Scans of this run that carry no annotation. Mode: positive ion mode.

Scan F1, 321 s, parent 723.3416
419.1754 100 / 420.1776 13 / 526.2380 90 /
527.2411 17

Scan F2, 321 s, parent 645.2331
336.0039 16 / 345.0164 6 / 374.0558 5 /
392.0664 97 / 393.0692 9 / 448.1289 100 /
449.1320 11

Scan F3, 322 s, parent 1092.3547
336.0036 16 / 345.0164 7 / 374.0555 4 /
392.0661 93 / 393.0690 9 / 448.1286 100 /
449.1317 11

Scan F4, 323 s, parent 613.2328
274.0648 13 / 275.0712 5 / 276.0804 15 /
277.0875 5 / 294.0916 11 / 302.0600 4 /
307.0137 72 / 308.0170 7 / 309.0787 4 /
334.0739 5 / 335.0086 43 / 352.1123 10 /
363.0763 18 / 370.1223 5 / 380.1109 5 /
391.0712 100 / 392.0765 25 / 393.0828 4 /
398.1171 37 / 399.1203 6 / 409.0817 7 /
416.1279 60 / 417.1331 14 / 432.0978 14 /
455.1751 5 / 473.1859 36 / 474.1890 6 /
613.2320 94

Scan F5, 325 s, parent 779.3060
336.0038 12 / 345.0164 5 / 374.0558 4 /
392.0663 85 / 393.0691 9 / 448.1288 100 /
449.1319 14

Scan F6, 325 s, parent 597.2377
145.1012 4 / 147.1169 3 / 187.1483 7 /
258.0706 3 / 270.0423 6 / 288.0531 4 /
307.0137 70 / 308.0168 6 / 334.0364 3 /
334.0743 5 / 335.0085 39 / 362.0679 4 /
363.0762 17 / 374.0680 3 / 375.0728 3 /
381.0855 3 / 382.1248 3 / 391.0711 100 /
392.0768 24 / 400.1325 4 / 409.0818 7 /
432.0975 17 / 439.1806 4 / 457.1911 8 /
561.2164 12 / 579.2278 16 / 580.2319 3 /
597.2380 58

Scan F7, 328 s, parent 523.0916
147.1194 2 / 186.1125 3 / 233.0801 3 /
234.0841 2 / 325.1410 2 / 345.0053 4 /
346.0129 3 / 362.0082 12 / 363.0146 4 /
397.0242 4 / 402.0373 2 / 411.0143 7 /
424.0116 3 / 428.0191 4 / 439.0348 2 /
466.0212 5 / 467.0297 59 / 468.0328 8 /
505.1067 18 / 506.1099 2 / 523.0926 100

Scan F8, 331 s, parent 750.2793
336.0035 14 / 345.0162 5 / 374.0556 4 /
392.0660 93 / 393.0688 11 / 448.1285 100 /
449.1316 14

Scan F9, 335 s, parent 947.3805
303.1590 10 / 336.0038 7 / 392.0663 67 /
393.0692 7 / 448.1289 100 / 449.1319 12 /
750.2792 3

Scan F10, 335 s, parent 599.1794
196.9770 4 / 212.9720 11 / 214.9876 3 /
226.9513 17 / 230.9825 5 / 235.9884 4 /
240.9669 90 / 241.9695 4 / 258.9775 13 /
281.9935 12 / 307.0137 5 / 335.0088 3 /
359.0933 6 / 391.0715 9 / 392.0780 3 /
403.0836 15 / 419.0656 3 / 433.0808 8 /
496.1053 4 / 497.1129 7 / 524.1371 15 /
538.1482 5 / 540.1656 9 / 553.1780 9 /
554.1831 79 / 555.1890 25 / 599.1801 100

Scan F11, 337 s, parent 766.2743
336.0039 12 / 345.0162 5 / 374.0560 4 /
392.0665 83 / 393.0695 10 / 448.1290 100 /
449.1320 17 / 525.1808 8 / 569.1703 16 /
570.1738 4

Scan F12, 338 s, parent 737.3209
419.1756 100 / 420.1764 12 / 540.2176 20 /
541.2210 4

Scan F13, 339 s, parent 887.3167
349.0607 5 / 376.0475 7 / 405.0870 4 /
482.1641 5 / 496.1803 15 / 497.1854 10 /
510.1577 9 / 524.1734 19 / 525.1808 53 /
526.1841 10 / 569.1703 100 / 570.1735 22

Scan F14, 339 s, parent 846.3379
392.0667 9 / 448.1291 10 / 528.1922 100 /
529.1951 18 / 569.2189 10 / 605.2412 3

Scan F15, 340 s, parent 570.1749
197.0445 7 / 244.9985 6 / 246.0890 6 /
270.0427 16 / 288.0532 15 / 319.1541 14 /
349.0607 10 / 376.0473 15 / 377.0505 5 /
391.0701 5 / 405.0860 7 / 466.1670 6 /
467.1747 7 / 482.1658 9 / 496.1799 30 /
497.1841 26 / 498.1891 7 / 510.1574 14 /
511.1607 8 / 524.1733 30 / 525.1806 91 /
526.1861 73 / 527.1891 8 / 528.1923 81 /
529.1953 38 / 538.2112 5 / 565.1998 6 /
570.1759 100

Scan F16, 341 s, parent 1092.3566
336.0036 17 / 345.0162 7 / 374.0556 5 /
392.0660 99 / 393.0688 11 / 448.1284 100 /
449.1315 12

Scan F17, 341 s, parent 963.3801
319.1541 3 / 336.0037 7 / 392.0666 65 /
393.0690 6 / 448.1291 100 / 449.1320 12 /
525.1818 4 / 569.1711 12 / 570.1769 8

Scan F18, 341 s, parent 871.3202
272.0807 8 / 273.0761 4 / 349.0609 6 /
376.0475 7 / 392.0669 5 / 405.0869 5 /
419.1759 6 / 448.1279 4 / 466.1683 3 /
467.1755 3 / 482.1648 5 / 496.1795 15 /
497.1862 10 / 510.1559 8 / 510.2181 6 /
524.1736 19 / 525.1809 56 / 526.1849 11 /
554.2037 19 / 565.1978 3 / 569.1704 100 /
570.1737 20

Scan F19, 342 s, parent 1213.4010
270.0423 4 / 288.0529 4 / 336.0042 4 /
349.0607 6 / 376.0471 10 / 389.0917 3 /
391.0706 4 / 392.0666 28 / 405.0859 6 /
447.1213 3 / 448.1285 22 / 449.1288 3 /
465.1603 4 / 466.1670 4 / 467.1759 4 /
482.1648 9 / 496.1801 22 / 497.1852 15 /
510.1572 15 / 524.1734 27 / 525.1805 78 /
526.1838 12 / 537.2065 4 / 565.1990 5 /
569.1701 100 / 570.1735 18 / 1213.4008 11

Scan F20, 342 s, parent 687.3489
177.0522 4 / 229.1564 7 / 230.1602 4 /
245.1535 5 / 325.1413 8 / 326.1441 6 /
341.1358 32 / 342.1391 3 / 383.2199 13 /
384.2227 16 / 385.2295 3 / 547.3035 100 /
548.3070 20 / 687.3492 96

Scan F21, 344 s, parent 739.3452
325.1410 17 / 419.1758 4 / 420.1775 5 /
437.1933 100 / 438.1967 16

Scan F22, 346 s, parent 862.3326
119.0856 9 / 311.0450 18 / 336.0040 11 /
345.0163 4 / 374.0558 3 / 392.0665 84 /
393.0694 10 / 397.0817 4 / 419.1755 4 /
448.1290 100 / 449.1322 14 / 531.1555 4

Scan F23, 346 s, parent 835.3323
336.0041 12 / 345.0164 4 / 374.0558 3 /
392.0665 83 / 393.0692 10 / 419.1755 34 /
420.1745 25 / 421.1745 5 / 437.1936 7 /
442.1311 4 / 448.1290 79 / 449.1321 14 /
638.2280 100 / 639.2310 27

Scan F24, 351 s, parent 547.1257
154.0863 7 / 166.0863 5 / 190.0632 9 /
231.0654 6 / 243.0654 33 / 247.0600 5 /
257.0447 5 / 259.0637 4 / 271.0603 14 /
272.0679 19 / 273.0757 18 / 287.0364 4 /
303.1590 5 / 307.0840 6 / 328.0638 11 /
340.0638 100 / 341.0672 10 / 408.0540 4 /
455.1129 4 / 470.0997 5 / 485.1234 63 /
486.1275 10 / 493.1433 12 / 501.1190 3 /
529.1179 74 / 529.3475 4 / 530.1208 12 /
547.1318 44

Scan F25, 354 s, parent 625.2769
241.0473 11 / 242.0550 48 / 243.0589 6 /
323.1254 92 / 324.1286 15 / 325.1410 100 /
326.1443 10

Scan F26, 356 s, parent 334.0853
81.0699 3 / 95.0856 3 / 135.1168 3 /
158.9739 8 / 163.1481 4 / 164.1516 5 /
176.9847 3 / 188.0555 5 / 189.0586 3 /
197.0447 5 / 246.0885 5 / 252.0306 6 /
257.1534 4 / 270.0423 61 / 271.0456 4 /
274.1802 3 / 288.0530 59 / 289.0556 4 /
293.0583 100 / 294.0610 9 / 301.1429 6 /
305.1939 6 / 311.0688 20 / 319.1539 49 /
320.1572 16 / 334.0847 39

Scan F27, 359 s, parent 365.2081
153.0911 5 / 168.1020 21 / 181.0860 4 /
198.1126 100 / 199.1160 6 / 241.0472 14 /
242.0548 50 / 243.0584 15 / 323.1254 32 /
324.1288 18 / 325.1409 56

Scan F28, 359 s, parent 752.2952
165.0547 5 / 336.0037 4 / 392.0665 26 /
393.0691 3 / 448.1290 23 / 449.1320 4 /
526.1887 10 / 554.1835 23 / 555.1909 100 /
556.1939 20

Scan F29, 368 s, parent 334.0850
109.1032 4 / 158.9740 8 / 163.1482 4 /
164.1515 5 / 176.9847 3 / 188.0555 4 /
189.0591 3 / 252.0310 5 / 270.0425 60 /
271.0454 4 / 288.0531 58 / 289.0560 5 /
293.0583 100 / 294.0611 10 / 305.1946 6 /
311.0689 20 / 319.1541 7 / 334.0849 39

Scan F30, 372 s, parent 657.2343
336.0039 12 / 345.0164 4 / 374.0560 3 /
392.0664 92 / 393.0691 9 / 448.1289 100 /
449.1320 12 / 460.1288 6 / 657.2324 5

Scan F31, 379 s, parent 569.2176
334.1097 4 / 528.1919 100 / 529.1949 18 /
569.2178 13

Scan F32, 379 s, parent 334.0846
158.9739 8 / 163.1481 4 / 164.1517 5 /
176.9845 3 / 188.0555 4 / 252.0309 6 /
257.0813 3 / 270.0424 58 / 271.0454 4 /
285.2983 5 / 288.0530 61 / 289.0556 5 /
293.0583 100 / 294.0612 9 / 305.1941 6 /
311.0688 24 / 319.1541 5 / 334.0848 42

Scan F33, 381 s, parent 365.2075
153.0910 5 / 168.1019 21 / 198.1125 100 /
199.1159 6 / 304.2634 6 / 325.1409 34

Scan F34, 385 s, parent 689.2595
149.1324 3 / 154.0498 3 / 336.0038 17 /
341.1356 3 / 345.0162 6 / 348.0036 15 /
350.0202 8 / 374.0552 4 / 376.0713 4 /
392.0663 100 / 393.0689 11 / 404.0663 25 /
405.0732 15 / 406.0814 11 / 431.0883 4 /
436.0924 17 / 448.1288 100 / 449.1320 13 /
460.1292 18 / 461.1357 11 / 462.1432 5 /
492.1552 72 / 493.1580 11 / 548.3064 11

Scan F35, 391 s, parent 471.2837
304.1905 100 / 305.1938 12 / 316.1903 11

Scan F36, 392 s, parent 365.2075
153.0910 5 / 168.1019 21 / 181.0859 4 /
198.1125 100 / 199.1159 6 / 325.1409 39

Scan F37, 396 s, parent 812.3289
336.0042 10 / 345.0162 3 / 391.0573 3 /
392.0665 70 / 393.0698 10 / 405.0734 5 /
419.0893 23 / 420.0912 3 / 448.1290 100 /
449.1325 16 / 461.1370 4 / 615.2231 15 /
616.2283 4

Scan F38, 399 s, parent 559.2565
136.0394 100 / 137.0429 4 / 149.1325 3 /
162.0550 10 / 180.0656 12 / 190.0630 4 /
201.1638 6 / 325.0948 6 / 487.2355 8 /
514.2224 14 / 524.2070 5 / 531.2621 3 /
542.2174 5

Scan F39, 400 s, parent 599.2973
81.0685 3 / 95.0838 2 / 127.0372 3 /
138.0894 2 / 147.1146 2 / 273.1235 2 /
342.2066 6 / 356.2218 4 / 370.2015 3 /
410.1937 3 / 455.2893 2 / 539.2773 50 /
540.2797 11 / 567.3802 2 / 599.2988 100

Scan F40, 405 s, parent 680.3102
147.1170 7 / 189.1276 7 / 270.0408 8 /
288.0527 11 / 336.0763 10 / 364.0722 15 /
390.2069 9 / 391.0540 7 / 412.1570 36 /
413.1605 6 / 421.1418 13 / 438.1443 24 /
440.1897 12 / 442.2037 9 / 447.1181 9 /
448.1277 9 / 453.1837 7 / 463.1523 6 /
465.1320 100 / 466.1353 12 / 483.2067 10 /
485.2219 7 / 609.2616 87 / 610.2651 18 /
637.2931 26 / 638.2985 6 / 662.2979 6 /
680.3060 39

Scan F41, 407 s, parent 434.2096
119.0856 100 / 120.0889 11 / 149.1326 4 /
161.1325 5 / 245.1537 39 / 246.1571 4 /
255.2109 10 / 271.2059 4 / 272.2091 8 /
273.2195 20 / 274.2249 5 / 415.3158 9

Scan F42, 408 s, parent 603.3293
299.1618 4 / 327.1565 82 / 328.1598 8 /
603.3292 100

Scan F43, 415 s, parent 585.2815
89.0597 2 / 135.0805 5 / 149.1324 2 /
191.1070 2 / 204.0392 2 / 287.0544 2 /
323.1254 12 / 344.1853 3 / 367.1513 56 /
368.1549 6 / 585.2798 100

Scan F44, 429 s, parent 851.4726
528.1918 100 / 529.1949 18 / 569.2180 14 /
570.2219 3 / 654.3684 11

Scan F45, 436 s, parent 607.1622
81.0700 4 / 106.0414 3 / 115.9897 3 /
136.0396 16 / 149.1326 4 / 163.1116 5 /
181.0497 7 / 248.1046 9 / 274.9987 6 /
286.9981 5 / 287.1635 4 / 303.1592 100 /
304.1624 10 / 305.0098 10 / 325.1403 4 /
410.1942 4 / 417.2617 6 / 422.2303 14 /
574.2401 20 / 575.2437 10

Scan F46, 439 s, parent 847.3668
145.1012 3 / 175.1483 6 / 201.1639 11 /
229.1952 4 / 336.0042 15 / 345.0168 6 /
350.0559 4 / 351.0632 3 / 374.0563 4 /
392.0665 100 / 393.0693 12 / 395.0512 3 /
406.0820 4 / 409.1334 3 / 432.0975 15 /
433.1004 3 / 443.0891 4 / 448.1292 95 /
449.1331 17 / 476.1242 27 / 477.1274 5 /
487.1160 4 / 606.2383 12 / 650.2642 7

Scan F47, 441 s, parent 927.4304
73.0285 3 / 334.1101 4 / 495.1574 4 /
528.1921 100 / 529.1950 17 / 556.1860 4 /
569.2180 14 / 570.2208 3 / 686.2999 3 /
730.3266 8

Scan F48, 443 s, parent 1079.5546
184.0739 5 / 336.0764 5 / 364.0713 10 /
412.1567 31 / 413.1598 5 / 421.1422 10 /
438.1444 20 / 440.1883 11 / 442.2046 8 /
447.1208 5 / 448.1286 8 / 453.1866 5 /
463.1498 6 / 465.1320 78 / 466.1359 10 /
483.2069 11 / 484.2129 6 / 485.2224 6 /
512.2108 5 / 609.2614 100 / 610.2643 20 /
637.2936 30 / 638.2968 6 / 662.3006 10 /
680.3110 100 / 681.3148 23 / 708.3050 5 /
882.4495 6

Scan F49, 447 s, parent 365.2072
153.0911 5 / 168.1020 21 / 181.0860 3 /
198.1126 100 / 199.1161 7 / 304.2636 12 /
305.2672 4 / 325.1411 61 / 329.2111 3 /
344.1857 4

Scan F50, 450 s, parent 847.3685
105.0699 3 / 145.1011 5 / 175.1482 8 /
201.1639 16 / 229.1952 5 / 336.0040 15 /
345.0171 6 / 350.0555 6 / 351.0632 4 /
374.0563 5 / 392.0664 100 / 393.0692 11 /
395.0520 3 / 406.0817 4 / 409.1334 5 /
432.0974 17 / 433.1007 3 / 443.0886 4 /
448.1291 100 / 449.1334 18 / 453.1588 3 /
476.1239 37 / 477.1275 6 / 487.1163 6 /
588.2267 3 / 606.2385 16 / 607.2418 4 /
650.2644 9

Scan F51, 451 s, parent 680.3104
147.1169 8 / 187.1482 6 / 189.1276 7 /
270.0418 9 / 288.0529 10 / 336.0773 10 /
364.0716 14 / 391.0546 7 / 412.1570 38 /
413.1613 6 / 421.1419 15 / 438.1444 25 /
440.1895 13 / 442.2043 11 / 447.1201 10 /
448.1278 9 / 453.1844 7 / 465.1320 100 /
466.1350 15 / 483.2065 9 / 485.2232 7 /
512.2098 7 / 609.2616 84 / 610.2648 20 /
637.2934 28 / 638.2968 7 / 662.3032 6 /
680.3091 41

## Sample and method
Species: Alternaria
Acquired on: Q Exactive
Preparation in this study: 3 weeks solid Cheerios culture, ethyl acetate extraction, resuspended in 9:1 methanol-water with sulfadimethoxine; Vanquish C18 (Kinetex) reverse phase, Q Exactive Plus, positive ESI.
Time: 3 weeks
Extract: ethyl acetate
Method: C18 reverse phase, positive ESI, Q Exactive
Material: fungal culture extract
Title: Chemical and Genetic Fungal Diversity
